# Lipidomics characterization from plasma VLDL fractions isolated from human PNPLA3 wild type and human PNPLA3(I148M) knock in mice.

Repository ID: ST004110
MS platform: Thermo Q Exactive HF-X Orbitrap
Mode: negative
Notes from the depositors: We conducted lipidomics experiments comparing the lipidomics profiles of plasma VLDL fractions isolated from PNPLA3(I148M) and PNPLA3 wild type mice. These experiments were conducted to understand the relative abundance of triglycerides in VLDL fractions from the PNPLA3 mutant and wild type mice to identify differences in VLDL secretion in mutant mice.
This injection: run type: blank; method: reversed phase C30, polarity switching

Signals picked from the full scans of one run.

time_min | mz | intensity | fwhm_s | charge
25.34 | 249.0233 | 1.0e5 | 25 | -
25.34 | 230.0413 | 8.9e4 | 9 | -
25.34 | 334.9977 | 7.5e4 | 5 | -
25.34 | 327.0926 | 7.3e4 | 11 | -
25.34 | 216.1124 | 7.1e4 | 7 | -
25.34 | 535.9345 | 6.5e4 | 5 | -
25.34 | 303.1317 | 6.5e4 | 9 | -
25.34 | 327.1789 | 6.4e4 | 6 | -
25.35 | 344.1191 | 1.5e5 | 8 | -
25.35 | 514.8936 | 1.4e5 | 12 | -
25.35 | 582.8807 | 1.3e5 | 6 | -
25.35 | 325.1635 | 1.2e5 | 6 | -
25.35 | 401.1410 | 1.1e5 | 11 | -
25.35 | 536.8850 | 1.0e5 | 7 | -
25.35 | 425.1409 | 1.0e5 | 12 | -
25.35 | 413.1409 | 9.9e4 | 7 | -
25.35 | 275.1366 | 9.9e4 | 7 | -
25.35 | 361.1484 | 9.8e4 | 8 | -
25.35 | 345.1032 | 9.7e4 | 8 | -
25.35 | 430.9911 | 9.4e4 | 4 | -
25.35 | 260.9162 | 8.4e4 | 5 | -
25.35 | 245.1254 | 8.0e4 | 9 | -
25.35 | 355.1370 | 7.7e4 | 4 | -
25.35 | 256.1052 | 7.3e4 | 8 | -
25.35 | 370.1349 | 7.1e4 | 7 | -
25.35 | 262.1171 | 6.9e4 | 4 | -
25.37 | 248.9492 | 1.6e5 | 20 | -
25.37 | 385.1846 | 1.5e5 | 6 | -
25.37 | 353.9547 | 1.5e5 | 20 | -
25.37 | 441.1715 | 1.4e5 | 6 | -
25.37 | 457.2169 | 1.3e5 | 6 | -
25.37 | 259.1050 | 1.3e5 | 10 | -
25.37 | 373.1846 | 1.3e5 | 4 | -
25.37 | 318.1420 | 1.3e5 | 7 | -
25.37 | 427.2061 | 1.3e5 | 5 | -
25.37 | 498.9165 | 1.3e5 | 6 | -
25.37 | 385.1468 | 1.2e5 | 9 | -
25.37 | 386.1797 | 1.2e5 | 5 | -
25.37 | 285.9674 | 1.1e5 | 11 | -
25.37 | 301.1633 | 1.1e5 | 8 | -
25.37 | 379.1504 | 1.1e5 | 9 | -
25.37 | 345.1534 | 1.1e5 | 8 | -
25.37 | 402.8853 | 1.0e5 | 8 | -
25.37 | 435.8942 | 1.0e5 | 9 | -
25.37 | 370.1850 | 1.0e5 | 6 | -
25.37 | 257.1254 | 9.5e4 | 10 | -
25.37 | 311.1477 | 9.4e4 | 11 | -
25.37 | 604.8724 | 8.9e4 | 5 | -
25.37 | 323.1476 | 7.9e4 | 7 | -
25.37 | 382.1352 | 7.6e4 | 4 | -
25.37 | 227.9003 | 6.4e4 | 11 | -
25.37 | 336.9420 | 5.9e4 | 7 | -
25.38 | 369.1529 | 1.5e5 | 7 | -
25.38 | 487.2283 | 1.4e5 | 4 | -
25.38 | 339.1790 | 1.3e5 | 5 | -
25.38 | 287.1480 | 1.3e5 | 7 | -
25.38 | 441.2219 | 1.3e5 | 3 | -
25.38 | 439.2063 | 1.2e5 | 5 | -
25.38 | 276.1313 | 1.1e5 | 5 | -
25.38 | 381.1507 | 1.0e5 | 20 | -
25.38 | 411.2116 | 1.0e5 | 5 | -
25.38 | 321.1324 | 9.7e4 | 9 | -
25.38 | 301.1524 | 8.9e4 | 5 | -
25.38 | 412.8523 | 8.8e4 | 6 | 3
25.38 | 255.1098 | 8.7e4 | 7 | -
25.38 | 334.8978 | 8.2e4 | 7 | -
25.38 | 398.1790 | 7.4e4 | 5 | -
25.38 | 425.1908 | 7.3e4 | 3 | -
25.38 | 384.1642 | 7.2e4 | 4 | -
25.38 | 473.2117 | 7.1e4 | 4 | -
25.38 | 469.2171 | 6.1e4 | 6 | -
25.40 | 429.1722 | 1.6e5 | 8 | -
25.40 | 387.1643 | 1.4e5 | 6 | -
25.40 | 202.9179 | 1.3e5 | 20 | -
25.40 | 373.1478 | 1.2e5 | 8 | -
25.40 | 355.1739 | 1.1e5 | 6 | -
25.40 | 471.2325 | 1.1e5 | 5 | -
25.40 | 270.1209 | 1.0e5 | 5 | -
25.40 | 401.1791 | 9.4e4 | 8 | -
25.40 | 383.1686 | 9.3e4 | 7 | -
25.40 | 273.0847 | 9.1e4 | 8 | -
25.40 | 484.1779 | 9.1e4 | 4 | -
25.40 | 357.1900 | 7.6e4 | 6 | -
25.40 | 634.8912 | 6.5e4 | 5 | -
25.40 | 314.1476 | 5.2e4 | 5 | -
25.41 | 441.1356 | 1.3e5 | 5 | -
25.41 | 343.9951 | 1.0e5 | 6 | -
25.41 | 245.0890 | 8.1e4 | 10 | -
25.41 | 349.8751 | 7.2e4 | 9 | -
25.41 | 404.9295 | 5.9e4 | 7 | -
25.41 | 341.1079 | 4.5e4 | 10 | -
25.43 | 272.9593 | 1.4e5 | 7 | -
25.43 | 276.9734 | 1.3e5 | 6 | -
25.43 | 287.1361 | 4.6e4 | 5 | -
25.44 | 224.8931 | 1.3e5 | 7 | -
25.44 | 208.0724 | 1.2e5 | 34 | -
25.44 | 403.0930 | 7.7e4 | 13 | -
25.44 | 201.1345 | 6.1e4 | 6 | -
25.44 | 250.1590 | 5.1e4 | 30 | -
25.46 | 248.9447 | 1.6e5 | 15 | -
